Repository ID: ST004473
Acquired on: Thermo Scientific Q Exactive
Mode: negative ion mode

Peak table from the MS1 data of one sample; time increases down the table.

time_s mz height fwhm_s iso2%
572 140.964 3.4e5 11 -
573 134.865 5.7e5 86 -
573 130.143 8.0e5 2 -
573 87.009 7.4e5 101 -
573 141.071 3.6e5 11 -
574 103.040 3.7e5 3 -
574 146.046 2.7e5 12 -
575 130.137 4.9e5 1 -
575 126.905 5.0e5 4 -
575 73.029 4.1e5 3 -
575 141.070 3.5e5 3 -
576 133.050 1.9e5 32 -
576 125.900 9.9e5 64 -
576 283.079 2.4e5 23 -
577 140.963 3.7e5 6 -
577 103.040 3.5e5 2 -
578 132.868 9.0e5 61 -
578 179.038 6.8e5 5 -
578 119.017 7.4e5 7 -
578 141.070 3.7e5 4 -
580 130.030 5.3e5 4 -
580 126.905 4.6e5 3 -
580 130.145 3.7e5 3 -
580 103.040 3.2e5 3 -
580 73.029 3.7e5 4 -
581 130.040 1.5e6 6 -
582 131.035 4.7e5 8 -
582 130.144 4.3e5 3 -
582 106.041 3.1e5 2 -
583 143.021 2.7e5 99 -
584 179.038 7.0e5 4 -
584 140.964 3.8e5 6 -
584 130.135 1.1e6 4 -
584 141.070 3.8e5 4 -
587 236.971 4.1e5 47 -
587 130.144 3.0e5 5 -
587 143.991 2.2e5 52 -
588 141.071 3.6e5 2 -
588 130.041 8.2e5 2 -
589 218.006 5.3e5 42 -
589 223.020 4.4e5 55 -
589 234.976 1.1e6 45 -
589 299.006 3.2e5 31 -
589 130.030 2.7e5 3 -
590 230.047 3.9e5 21 -
590 106.041 3.4e5 1 -
590 156.991 9.0e5 169 -
590 201.026 8.0e5 44 -
590 130.135 7.9e5 6 -
591 140.965 2.7e5 7 -
592 115.004 2.1e5 8 -
593 141.070 3.6e5 6 -
593 130.031 2.2e5 4 -
594 130.144 2.0e5 10 -
594 130.134 5.5e5 6 -
594 360.072 3.9e5 10 -
595 231.124 5.2e5 8 -
595 337.045 1.1e6 7 -
596 174.992 1.7e6 32 -
596 319.095 2.8e5 9 -
596 144.030 2.6e5 27 -
597 322.069 6.1e5 5 -
597 132.982 6.7e5 8 -
598 259.074 5.2e5 7 -
598 142.996 4.5e5 58 -
598 90.971 4.3e5 7 -
598 299.092 2.3e5 6 -
598 201.113 8.6e5 7 -
598 213.041 6.0e5 8 -
598 199.098 3.3e5 8 -
599 187.073 9.0e5 5 -
599 259.119 5.1e5 6 -
599 257.103 4.3e5 13 -
599 221.046 4.1e5 5 -
599 217.108 1.4e6 6 -
599 231.088 1.4e6 6 -
599 259.082 6.9e5 7 -
599 247.119 3.9e5 5 -
599 197.009 3.8e5 5 -
599 203.093 3.7e5 6 -
599 287.114 3.7e5 6 -
599 116.035 3.5e5 7 -
599 197.082 3.5e5 5 -
599 306.041 3.4e5 6 -
599 231.099 3.3e5 6 -
599 243.124 3.0e5 9 -
599 241.072 2.8e5 5 -
599 207.030 2.6e5 6 -
599 169.087 2.4e5 8 -
599 275.114 2.3e5 6 -
599 273.135 2.1e5 5 -
599 317.125 1.9e5 6 -
599 171.066 1.6e6 6 -
599 203.056 1.3e6 6 -
599 215.056 1.2e6 6 -
599 159.030 9.8e5 6 -
599 229.072 7.4e5 6 -
599 99.045 6.0e5 6 -
599 229.108 6.0e5 6 -
599 157.014 5.5e5 6 -
599 227.056 5.4e5 6 -
599 257.067 5.1e5 6 -
599 243.088 5.0e5 7 -
599 245.067 4.8e5 6 -
599 105.019 4.5e5 7 -
599 219.051 3.1e5 6 -
599 261.098 2.8e5 6 -
599 299.114 2.2e5 6 -
599 285.098 2.2e5 6 -
599 155.071 2.1e5 7 -
599 125.061 2.0e5 6 -
599 227.068 2.0e5 5 -
599 193.051 1.9e5 5 -
599 196.073 1.9e5 6 -
600 216.099 1.4e6 5 -
600 217.072 1.4e6 8 -
600 127.077 1.3e6 5 -
600 196.062 1.2e6 7 -
600 215.093 1.1e6 7 -
600 243.051 6.7e5 6 -
600 199.969 5.5e5 8 -
600 127.040 5.5e5 8 -
600 245.103 5.4e5 6 -
600 153.019 5.2e5 5 -
600 173.057 5.1e5 5 -
600 303.109 4.2e5 6 -
600 143.035 3.7e5 6 -
600 271.083 3.6e5 6 -
600 233.103 3.3e5 6 -
600 125.025 3.0e5 6 -
600 200.020 2.6e5 5 -
600 227.093 2.6e5 6 -
600 271.119 2.5e5 7 -
600 235.082 2.4e5 7 -
600 289.093 2.3e5 7 -
600 309.040 2.2e5 6 -
600 285.135 2.2e5 7 -
600 255.088 2.1e5 7 -
600 163.061 2.0e5 6 -
600 201.077 1.2e6 7 -
600 265.083 1.1e6 6 -
600 157.051 1.0e6 12 -
600 189.077 9.6e5 8 -
600 213.077 6.9e5 6 -
600 241.012 6.8e5 5 -
600 304.061 6.6e5 6 -
600 221.067 4.4e5 6 -
600 219.088 3.7e5 6 -
600 320.056 3.1e5 7 -
600 181.014 3.1e5 6 -
600 247.083 3.1e5 6 -
600 290.071 3.0e5 5 -
600 279.095 2.9e5 6 -
600 100.986 2.5e5 12 -
600 196.025 2.5e5 6 -
600 199.061 4.7e5 7 -
600 185.082 4.1e5 7 -
600 103.040 3.4e5 80 -
600 275.078 3.1e5 6 -
600 269.103 2.1e5 6 -
601 350.110 2.6e5 8 -
602 224.024 1.6e6 6 -
602 254.982 4.6e5 6 -
602 98.967 3.5e5 90 -
602 102.056 2.0e5 19 -
602 273.098 1.3e6 7 -
602 152.986 1.0e6 6 -
602 217.036 9.4e5 8 -
602 362.103 8.9e5 6 -
602 178.072 3.1e5 9 -
602 233.067 2.6e5 15 -
602 165.040 1.2e6 13 -
602 231.051 4.8e5 10 -
602 228.088 4.1e5 7 -
603 72.993 3.3e5 30 -
604 106.041 5.5e5 1 -
604 205.072 4.0e5 12 -
604 115.077 7.9e5 24 -
605 101.061 3.9e5 32 -
605 94.030 2.0e5 10 -
606 140.035 1.6e6 7 -
606 184.025 1.5e6 7 -
606 220.029 3.9e5 6 -
606 360.087 2.7e5 7 -
606 96.046 1.3e6 7 -
607 182.010 2.1e5 9 -
607 166.996 5.5e5 7 -
608 179.988 2.1e5 9 -
608 113.061 4.9e5 8 -
608 187.061 9.3e5 22 -
608 229.992 7.3e5 7 -
608 259.130 2.1e5 7 -
609 175.061 9.8e5 23 -
609 301.130 2.5e5 23 -
609 207.051 3.4e5 6 -
609 175.025 2.8e5 19 -
609 180.145 2.6e5 3 -
611 124.051 4.9e5 1 -
611 145.070 4.4e5 3 -
611 253.087 8.7e5 8 -
613 207.990 1.9e5 7 -
613 79.957 5.4e5 6 -
613 164.000 2.4e5 7 -
613 271.004 1.0e6 6 -
613 130.135 2.4e5 3 -
614 249.022 1.1e6 5 11
614 206.011 5.6e5 7 -
614 180.144 4.6e5 5 -
614 181.966 2.2e5 10 -
614 125.007 4.5e5 6 -
615 125.004 2.1e5 6 -
615 123.964 6.2e5 6 -
615 327.064 4.0e5 8 -
616 276.055 2.1e5 18 -
616 208.985 1.3e6 8 -
616 241.012 2.5e5 7 -
617 123.965 2.2e5 3 -
617 130.041 2.3e5 5 -
617 93.035 2.0e5 23 -
617 356.029 2.1e5 20 -
618 262.070 1.2e6 25 -
618 163.040 4.0e5 23 -
618 302.046 3.4e5 17 -
618 182.071 2.3e5 18 -
619 202.049 6.5e5 26 -
619 238.025 2.7e5 24 -
619 119.050 2.6e5 18 -
619 383.123 3.0e5 13 -
620 265.044 3.3e5 17 -
621 106.041 3.7e5 2 -
621 71.014 4.7e5 19 -
622 246.047 6.0e5 9 -
622 116.032 5.7e5 4 -
623 116.111 7.4e5 7 -
623 116.023 2.3e5 2 -
624 114.936 5.4e5 26 -
625 201.077 3.6e5 9 -
625 235.954 2.5e5 32 -
626 130.135 2.0e5 17 -
626 116.121 2.2e5 5 -
627 116.024 3.1e5 4 -
627 116.032 9.0e5 2 -
628 85.029 3.7e5 33 -
628 129.019 5.3e5 49 -
629 126.905 5.2e5 52 -
630 119.017 1.2e6 32 -
630 99.045 1.1e6 11 -
630 114.936 5.0e5 5 -
630 116.120 3.8e5 4 -
631 290.089 2.3e5 11 -
631 181.010 3.7e5 31 -
632 101.061 6.2e5 44 -
632 116.110 2.3e5 3 -
632 160.982 2.1e5 6 -
632 119.017 1.2e6 3 -
632 116.024 4.5e5 2 -
633 114.936 5.3e5 4 -
633 116.111 1.3e6 4 -
634 119.976 2.0e5 51 -
634 116.024 4.9e5 2 -
635 189.041 5.2e5 9 -
635 259.130 3.4e5 21 -
635 357.110 3.2e5 18 -
635 111.009 4.5e5 11 -
636 76.970 2.6e5 59 -
637 119.017 1.2e6 2 -
637 106.041 3.3e5 2 -
637 116.120 5.5e5 6 -
637 134.895 5.7e5 15 -
637 114.936 5.0e5 2 -
638 172.958 2.7e5 54 -
639 116.023 6.0e5 3 -
639 119.947 2.1e5 34 -
639 119.017 1.2e6 4 -
639 116.024 5.5e5 2 -
640 126.905 6.0e5 9 -
640 198.075 1.4e6 30 -
640 124.984 2.0e5 31 -
640 116.120 5.9e5 2 -
641 95.980 2.6e5 64 -
641 116.023 6.1e5 2 -
642 156.064 4.4e5 26 -
642 117.069 4.9e5 31 -
643 119.017 1.2e6 3 -
644 212.060 3.9e5 22 -
644 292.034 3.6e5 28 -
645 201.077 3.2e5 10 -
645 119.017 1.2e6 20 -
645 116.119 4.6e5 3 -
646 134.895 6.5e5 35 -
646 116.120 6.3e5 9 -
647 116.033 9.2e5 2 -
647 126.905 6.1e5 15 -
647 116.024 6.2e5 8 -
647 106.041 2.3e5 3 -
648 87.045 1.3e6 12 -
649 116.121 4.8e5 6 -
649 116.033 1.3e6 2 -
650 173.009 1.0e6 10 -
650 116.111 1.4e6 3 -
651 116.032 1.3e6 2 -
652 116.112 1.2e6 2 -
652 273.053 3.1e5 8 -
652 437.154 2.9e5 9 -
653 116.112 1.2e6 2 -
653 101.061 4.7e5 118 -
653 115.040 1.1e6 135 -
654 116.110 3.2e5 3 -
655 116.023 3.2e5 2 -
656 145.051 1.2e6 10 -
656 189.077 3.0e5 14 -
656 253.087 2.7e5 9 -
656 363.099 2.1e5 7 -
657 116.025 2.8e5 4 -
657 106.041 2.8e5 3 -
657 175.047 2.5e5 11 -
658 173.046 5.7e5 11 -
658 117.038 4.0e5 6 -
659 89.043 6.2e5 7 -
659 145.051 7.6e5 4 -
660 116.023 2.6e5 2 -
660 184.981 2.2e5 2 -
660 117.038 4.1e5 3 -
660 116.025 2.0e5 2 -
661 116.973 2.5e5 2 -
661 301.152 2.3e5 25 -
663 126.905 5.3e5 8 -
663 116.973 2.9e5 2 -
663 116.121 2.0e5 9 -
664 106.041 5.5e5 1 -
664 248.197 2.5e5 12 -
664 103.040 2.2e5 5 -
664 220.945 2.0e5 7 -
664 117.038 6.2e5 3 -
664 116.032 5.8e5 17 -
664 245.223 3.1e5 6 -
664 248.200 2.0e5 16 -
664 116.973 3.2e5 2 -
664 247.947 2.4e5 16 -
665 87.009 5.8e5 31 -
665 223.057 2.9e5 7 -
665 220.948 2.6e5 11 -
665 185.157 8.4e5 5 -
665 221.159 2.7e5 10 -
666 244.975 4.2e5 9 -
666 75.009 8.1e5 3 -
666 92.006 2.1e5 11 -
667 184.994 6.8e5 7 -
667 101.024 5.9e5 6 -
667 244.972 3.5e5 7 -
667 92.062 2.3e5 4 -
667 245.221 4.8e5 11 -
667 116.973 2.6e5 2 -
667 91.031 6.6e5 8 -
667 73.020 3.7e5 8 -
668 185.159 8.3e5 3 -
668 92.063 2.1e5 8 -
669 87.009 6.0e5 10 -
670 102.056 2.3e5 31 -
670 101.024 6.8e5 3 -
670 119.017 8.6e5 8 -
670 106.041 6.6e5 2 -
671 75.009 9.0e5 2 -
671 366.151 6.4e5 37 -
671 112.986 6.1e5 3 -
671 221.156 3.4e5 7 -
672 129.056 5.8e5 12 -
672 184.999 3.3e5 2 -
672 185.155 1.2e6 7 -
672 245.218 5.8e5 7 -
672 92.062 2.8e5 7 -
672 248.194 2.7e5 7 -
672 207.081 2.5e5 8 -
672 75.000 6.1e5 13 -
672 273.053 5.3e5 8 -
673 147.030 9.9e5 15 -
673 125.900 7.4e5 15 -
673 128.072 4.4e5 30 -
673 437.154 1.1e6 8 -
673 285.002 6.4e5 45 -
673 389.121 6.6e5 23 -
673 184.979 4.4e5 2 -
674 459.136 2.7e5 8 -
674 196.054 1.1e6 34 -
674 125.900 6.4e5 1 -
675 75.000 5.7e5 3 -
675 187.061 2.4e5 10 -
675 202.072 3.1e5 13 -
675 194.964 1.9e5 14 -
675 184.996 1.3e6 18 -
675 220.949 3.5e5 14 -
675 92.006 3.1e5 11 -
675 144.067 2.2e5 9 -
676 244.976 6.4e5 14 -
676 148.052 4.8e5 17 -
676 247.948 2.7e5 14 -
676 74.003 2.0e5 11 -
676 118.000 2.0e5 10 -
676 244.948 2.2e5 19 -
677 373.164 3.7e5 23 -
